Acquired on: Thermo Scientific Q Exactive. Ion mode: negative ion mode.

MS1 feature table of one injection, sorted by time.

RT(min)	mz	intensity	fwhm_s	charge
6.90	187.061	9.5e4	60	-
6.90	355.056	3.3e4	8	-
6.90	664.117	2.8e4	8	-
6.91	273.053	1.3e5	7	-
6.91	207.081	7.2e4	6	-
6.91	187.109	4.6e4	5	-
6.92	105.046	2.9e4	138	-
6.93	434.563	3.7e4	6	-
6.95	141.071	3.0e5	4	-
6.95	123.859	1.1e5	11	-
6.95	125.855	8.0e4	11	-
6.95	132.966	7.3e4	10	-
6.95	176.817	5.5e4	48	-
6.95	83.001	5.0e4	8	-
6.96	152.919	6.9e4	49	-
6.96	174.932	3.1e4	6	-
6.97	105.961	4.4e4	160	-
6.99	123.946	1.2e5	14	-
6.99	125.945	9.6e4	20	-
7.00	178.815	7.4e4	44	-
7.01	128.940	3.9e4	51	-
7.02	245.845	9.9e4	45	-
7.03	318.034	3.2e4	13	-
7.04	320.092	2.2e5	11	-
7.04	150.921	1.5e5	114	-
7.04	103.025	3.5e4	73	-
7.05	205.072	1.1e5	48	-
7.06	164.042	6.5e4	100	-
7.06	159.030	3.5e4	62	-
7.06	170.046	3.3e4	9	-
7.08	347.103	1.4e5	13	1
7.08	123.858	1.2e5	23	-
7.08	125.854	9.3e4	26	-
7.09	296.052	9.2e4	16	-
7.09	144.067	7.9e4	11	-
7.11	341.109	2.0e5	17	-
7.12	161.046	3.1e5	49	-
7.12	249.841	3.8e4	38	-
7.14	122.025	1.0e5	15	-
7.14	404.105	2.9e4	17	-
7.15	483.133	3.6e4	19	-
7.17	342.112	2.8e4	14	-
7.18	83.050	3.1e4	4	-
7.20	129.019	2.7e5	57	-
7.20	193.035	1.9e5	13	-
7.20	165.038	1.3e5	110	-
7.21	99.009	1.9e5	10	-
7.22	104.021	2.5e5	116	-
7.22	212.093	8.1e4	9	-
7.23	141.070	2.8e5	4	-
7.23	143.035	5.0e4	91	-
7.23	180.059	4.7e4	17	-
7.24	166.014	1.9e5	30	-
7.29	123.947	1.2e5	5	-
7.29	125.945	8.9e4	10	-
7.29	133.064	4.9e4	11	-
7.33	182.922	4.9e4	8	-
7.34	83.001	4.7e4	5	-
7.35	123.947	1.3e5	12	-
7.36	226.801	1.4e5	49	-
7.36	125.945	9.6e4	6	-
7.37	124.899	4.3e4	72	-
7.39	140.963	2.6e5	6	-
7.39	123.946	1.2e5	5	-
7.39	122.025	8.1e4	14	-
7.39	227.794	5.2e4	39	-
7.40	123.858	1.3e5	4	-
7.40	125.854	1.0e5	10	-
7.40	148.904	5.1e4	120	-
7.41	225.796	2.5e5	38	-
7.41	247.843	9.3e4	44	-
7.42	159.869	7.6e4	54	-
7.43	218.828	2.9e4	25	-
7.44	216.830	1.2e5	23	-
7.45	167.852	9.6e4	113	-
7.46	290.023	4.7e4	17	-
7.46	208.020	3.5e4	9	-
7.46	273.992	3.4e4	20	-
7.47	134.866	2.8e5	15	-
7.47	228.049	1.3e5	13	-
7.47	125.945	9.8e4	10	-
7.47	147.043	3.3e4	14	-
7.47	113.989	2.9e4	216	-
7.48	250.031	2.0e5	16	-
7.48	169.850	1.2e5	116	-
7.48	288.120	5.5e4	12	-
7.48	332.034	4.3e4	13	-
7.48	185.155	3.6e4	128	-
7.48	147.912	2.9e4	42	-
7.48	261.134	2.9e4	81	-
7.49	337.063	4.1e4	8	-
7.49	359.045	4.0e4	8	-
7.49	315.081	3.9e4	8	-
7.50	231.023	8.5e4	7	-
7.52	145.990	5.7e4	10	-
7.52	497.093	3.2e4	10	-
7.52	253.005	3.0e4	13	-
7.53	123.858	1.2e5	14	-
7.53	146.103	6.8e4	11	-
7.54	519.075	3.6e4	12	-
7.56	664.118	4.4e4	9	-
7.57	132.965	2.3e5	4	-
7.58	133.063	2.4e5	2	-
7.59	206.058	3.1e4	9	-
7.60	413.124	4.6e4	8	-
7.60	173.057	4.1e4	11	-
7.61	679.106	3.5e4	7	-
7.61	217.992	3.2e4	12	-
7.61	83.050	3.1e4	5	-
7.62	350.040	1.7e5	19	1
7.62	272.089	1.2e5	17	-
7.62	366.990	3.3e4	38	-
7.63	132.965	3.0e5	3	-
7.63	321.087	1.0e5	26	-
7.63	432.043	5.7e4	18	-
7.63	159.011	5.6e4	14	-
7.63	304.061	4.9e4	22	-
7.63	307.076	4.2e4	14	-
7.63	125.950	2.8e4	32	-
7.64	71.014	2.0e5	20	-
7.64	122.025	7.7e4	7	-
7.64	372.022	5.1e4	17	-
7.65	72.993	1.1e5	24	-
7.65	95.952	8.2e4	23	-
7.65	279.035	3.3e4	12	-
7.66	305.907	4.8e4	5	-
7.66	413.170	4.3e4	18	-
7.66	111.947	4.3e4	24	-
7.66	83.001	4.2e4	10	-
7.66	299.202	3.4e4	102	-
7.67	410.062	6.6e4	19	1
7.67	236.988	3.6e4	13	-
7.67	330.054	3.1e4	24	-
7.68	123.946	9.2e4	10	-
7.68	125.945	6.8e4	10	-
7.68	307.073	5.0e4	9	-
7.68	289.129	3.9e4	122	-
7.69	116.007	8.5e4	19	-
7.69	335.171	3.2e4	60	-
7.69	410.563	5.5e4	11	2
7.70	133.064	3.3e5	8	-
7.71	79.957	1.0e5	32	-
7.73	403.556	3.0e4	10	-
7.73	123.045	2.8e4	21	-
7.74	83.050	4.2e4	7	-
7.74	306.250	2.9e4	7	-
7.75	88.040	1.2e5	30	-
7.75	133.033	4.1e4	11	-
7.76	125.855	8.2e4	7	-
7.77	181.135	4.3e4	144	-
7.77	236.015	3.6e4	25	-
7.78	247.971	5.2e4	18	-
7.80	353.149	3.3e4	26	-
7.82	156.998	6.4e4	125	-
7.84	133.064	1.0e5	4	-
7.84	123.947	6.3e4	3	-
7.84	125.946	4.7e4	3	-
7.88	132.966	9.5e4	13	-
7.88	171.848	4.0e4	109	-
7.89	217.108	3.8e4	8	-
7.91	160.061	2.2e5	15	-
7.91	133.034	3.3e4	11	-
7.91	182.922	3.1e4	4	-
7.92	188.939	3.6e4	58	-
7.95	182.922	4.0e4	3	-
7.95	217.108	3.9e4	7	-
7.96	123.947	9.7e4	8	-
7.96	125.946	7.5e4	7	-
8.01	162.960	8.8e4	84	-
8.02	394.135	2.8e4	9	-
8.05	123.859	8.4e4	15	-
8.05	125.855	6.4e4	15	-
8.09	217.108	3.5e4	9	-
8.10	140.964	2.4e5	5	-
8.11	301.217	2.9e4	101	-
8.13	133.064	4.9e4	2	-
8.13	294.904	3.3e4	35	-
8.15	176.817	3.9e4	48	-
8.17	245.103	6.0e4	181	-
8.17	178.815	5.1e4	45	-
8.17	228.799	4.2e4	57	-
8.18	83.049	5.7e4	22	-
8.18	328.984	5.1e4	79	-
8.19	352.946	3.2e4	52	-
8.20	141.071	3.3e5	4	1
8.20	204.971	1.8e5	68	-
8.21	310.935	3.9e4	52	-
8.22	242.176	8.0e4	140	-
8.22	175.036	3.5e4	5	-
8.23	122.033	2.0e5	139	1
8.23	120.987	3.2e4	131	-
8.23	257.139	2.9e4	147	-
8.24	123.858	1.3e5	5	-
8.24	125.855	9.5e4	5	-
8.25	83.001	6.5e4	11	-
8.26	270.942	7.0e4	64	-
8.26	275.114	3.0e4	74	-
8.27	277.129	7.9e4	107	-
8.27	141.069	7.0e4	3	-
8.27	228.932	6.7e4	61	-
